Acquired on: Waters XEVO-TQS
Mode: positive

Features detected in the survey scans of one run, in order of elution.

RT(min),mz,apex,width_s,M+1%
0.84,361.001,8.5e6,22,-
0.84,360.937,8.2e6,38,-
0.84,224.862,5.6e6,19,-
0.90,163.737,4.9e6,25,-
0.95,268.129,4.2e6,25,-
1.11,131.671,7.2e6,47,-
1.11,269.922,6.1e6,28,-
1.11,269.602,5.1e6,19,-
1.11,216.733,5.0e6,28,-
1.11,269.986,4.9e6,25,-
1.11,268.065,4.8e6,28,-
1.11,269.666,4.0e6,25,-
1.16,198.748,8.9e6,41,-
1.16,269.730,6.2e6,32,-
1.16,146.520,6.1e6,22,-
1.16,269.858,4.6e6,28,-
1.16,270.050,4.5e6,32,-
1.21,268.001,5.2e6,28,-
1.21,267.809,4.7e6,28,-
1.27,349.928,4.8e6,13,-
1.27,295.076,4.7e6,16,-
1.32,121.174,9.5e6,32,-
1.32,311.589,9.4e6,16,-
1.32,199.196,8.2e6,41,-
1.32,198.940,7.6e6,57,-
1.32,157.977,7.4e6,82,-
1.32,158.041,7.4e6,38,-
1.32,157.913,7.2e6,79,-
1.32,165.913,7.2e6,41,-
1.32,210.973,7.0e6,28,-
1.32,312.357,6.8e6,22,-
1.32,167.001,6.1e6,82,-
1.32,154.904,6.0e6,16,-
1.32,294.820,5.9e6,16,-
1.32,313.125,5.8e6,22,-
1.32,217.117,5.7e6,32,-
1.32,349.992,5.1e6,13,-
1.32,216.669,4.7e6,16,-
1.37,121.238,9.1e6,28,-
1.37,275.234,7.8e6,38,-
1.37,59.857,7.5e6,57,-
1.37,157.785,7.4e6,35,-
1.37,155.032,7.1e6,41,-
1.37,120.598,7.1e6,22,-
1.37,82.963,6.8e6,32,-
1.37,261.089,6.8e6,41,-
1.37,157.721,6.6e6,41,-
1.37,158.105,6.5e6,38,-
1.37,126.166,6.1e6,41,-
1.37,295.012,5.8e6,28,-
1.37,260.769,5.4e6,16,-
1.42,131.735,9.0e6,63,-
1.42,126.102,9.0e6,47,-
1.42,264.993,8.3e6,25,-
1.42,166.169,8.2e6,44,-
1.42,140.247,8.1e6,47,-
1.42,243.039,7.9e6,22,-
1.42,310.949,6.9e6,28,-
1.42,228.062,6.8e6,25,-
1.42,125.846,6.7e6,32,-
1.42,261.025,6.7e6,51,-
1.42,98.132,6.6e6,44,-
1.42,154.776,6.5e6,38,-
1.42,125.974,6.4e6,47,-
1.42,157.657,6.2e6,38,-
1.42,211.869,6.0e6,19,-
1.42,157.593,5.7e6,35,-
1.42,166.233,5.6e6,35,-
1.48,131.799,9.5e6,44,-
1.48,165.273,9.4e6,13,-
1.48,280.995,9.3e6,28,-
1.48,280.930,8.9e6,38,-
1.48,243.167,8.8e6,25,-
1.48,274.722,8.7e6,41,-
1.48,242.847,8.6e6,19,-
1.48,182.299,8.6e6,38,-
1.48,226.334,8.2e6,16,-
1.48,243.103,8.1e6,19,-
1.48,242.783,7.7e6,16,-
1.48,280.738,7.4e6,38,-
1.48,165.721,7.4e6,32,-
1.48,242.975,7.2e6,22,-
1.48,164.633,7.2e6,25,-
1.48,330.662,7.0e6,35,-
1.48,242.911,6.9e6,22,-
1.48,153.112,6.6e6,38,-
1.48,111.061,6.5e6,32,-
1.48,152.920,6.4e6,35,-
1.48,154.968,6.3e6,25,-
1.48,59.729,6.3e6,32,-
1.48,223.902,6.1e6,16,-
1.48,158.233,6.0e6,38,-
1.48,280.610,6.0e6,19,-
1.48,182.939,5.9e6,35,-
1.48,216.861,5.9e6,35,-
1.48,60.241,5.7e6,25,-
1.48,152.152,5.4e6,19,-
1.48,122.838,5.1e6,70,-
1.48,195.036,5.1e6,28,-
1.48,294.884,5.1e6,47,-
1.53,225.566,8.9e6,19,-
1.53,198.812,8.5e6,60,-
1.53,59.921,8.1e6,54,-
1.53,330.982,7.5e6,47,-
1.53,242.655,7.5e6,19,-
1.53,337.191,7.3e6,57,-
1.53,133.847,7.3e6,19,-
1.53,152.856,7.2e6,32,-
1.53,133.975,7.1e6,19,-
1.53,153.048,7.1e6,44,-
1.53,198.684,6.8e6,38,-
1.53,83.027,6.3e6,70,-
1.53,151.832,6.3e6,28,-
1.53,224.094,6.3e6,25,-
1.53,158.169,6.2e6,38,-
1.53,210.205,6.0e6,13,-
1.53,330.598,5.8e6,16,-
1.53,280.162,5.4e6,32,-
1.58,274.658,8.8e6,38,-
1.58,331.110,8.1e6,38,-
1.58,210.013,8.1e6,22,-
1.58,139.287,7.8e6,35,-
1.58,330.790,7.6e6,35,-
1.58,133.783,7.5e6,19,-
1.58,122.390,7.0e6,25,-
1.58,134.103,7.0e6,19,-
1.58,152.664,6.9e6,28,-
1.58,134.231,6.9e6,16,-
1.58,134.167,6.9e6,19,-
1.58,289.891,6.8e6,16,-
1.58,359.145,6.6e6,32,-
1.58,260.897,6.6e6,28,-
1.58,274.530,6.3e6,28,-
1.58,384.875,6.2e6,38,-
1.58,264.673,6.1e6,35,-
1.58,166.873,6.1e6,47,-
1.58,260.705,6.0e6,28,-
1.58,384.747,5.7e6,51,-
1.64,280.866,9.4e6,41,-
1.64,336.999,9.2e6,44,-
1.64,281.058,9.0e6,38,-
1.64,133.911,8.6e6,41,-
1.64,247.456,8.4e6,13,-
1.64,401.772,8.2e6,13,-
1.64,363.689,7.9e6,13,-
1.64,401.900,7.9e6,16,-
1.64,280.802,7.8e6,32,-
1.64,281.122,7.7e6,22,-
1.64,374.890,7.4e6,38,-
1.64,152.728,7.3e6,35,-
1.64,384.939,7.2e6,38,-
1.64,154.008,7.1e6,32,-
1.64,280.674,6.9e6,35,-
1.64,374.826,6.8e6,79,-
1.64,385.707,6.7e6,16,-
1.64,181.595,6.7e6,41,-
1.64,153.944,6.6e6,44,-
1.64,210.077,6.6e6,25,-
1.64,338.919,6.5e6,44,-
1.64,358.569,6.5e6,32,-
1.64,337.255,6.5e6,54,-
1.64,346.344,6.4e6,22,-
1.64,330.727,6.3e6,35,-
1.64,209.693,6.3e6,28,-
1.64,152.984,6.3e6,32,-
1.64,338.599,6.3e6,25,-
1.64,358.185,6.0e6,16,-
1.64,375.018,6.0e6,22,-
1.64,264.929,6.0e6,22,-
1.64,163.737,6.0e6,19,-
1.64,264.801,5.9e6,25,-
1.64,260.961,5.9e6,38,-
1.64,265.121,5.9e6,22,-
1.64,374.762,5.8e6,32,-
1.64,331.174,5.8e6,35,-
1.64,374.634,5.6e6,16,-
1.64,211.997,5.5e6,19,-
1.64,275.298,5.5e6,38,-
1.64,385.003,5.1e6,16,-
1.69,345.512,9.4e6,13,-
1.69,274.850,9.2e6,44,-
1.69,363.881,9.2e6,19,-
1.69,346.280,9.2e6,28,-
1.69,402.028,9.2e6,25,-
1.69,330.919,9.1e6,35,-
1.69,364.073,9.1e6,19,-
1.69,363.817,9.0e6,13,-
1.69,401.708,8.9e6,13,-
1.69,247.584,8.7e6,13,-
1.69,363.945,8.7e6,13,-
1.69,181.659,8.6e6,44,-
1.69,401.836,8.5e6,16,-
1.69,339.175,8.1e6,25,-
1.69,338.855,8.0e6,35,-
1.69,363.753,7.9e6,13,-
1.69,274.594,7.7e6,47,-
1.69,385.899,7.6e6,25,-
1.69,364.009,7.4e6,16,-
1.69,338.983,7.4e6,16,-
1.69,358.889,7.4e6,44,-
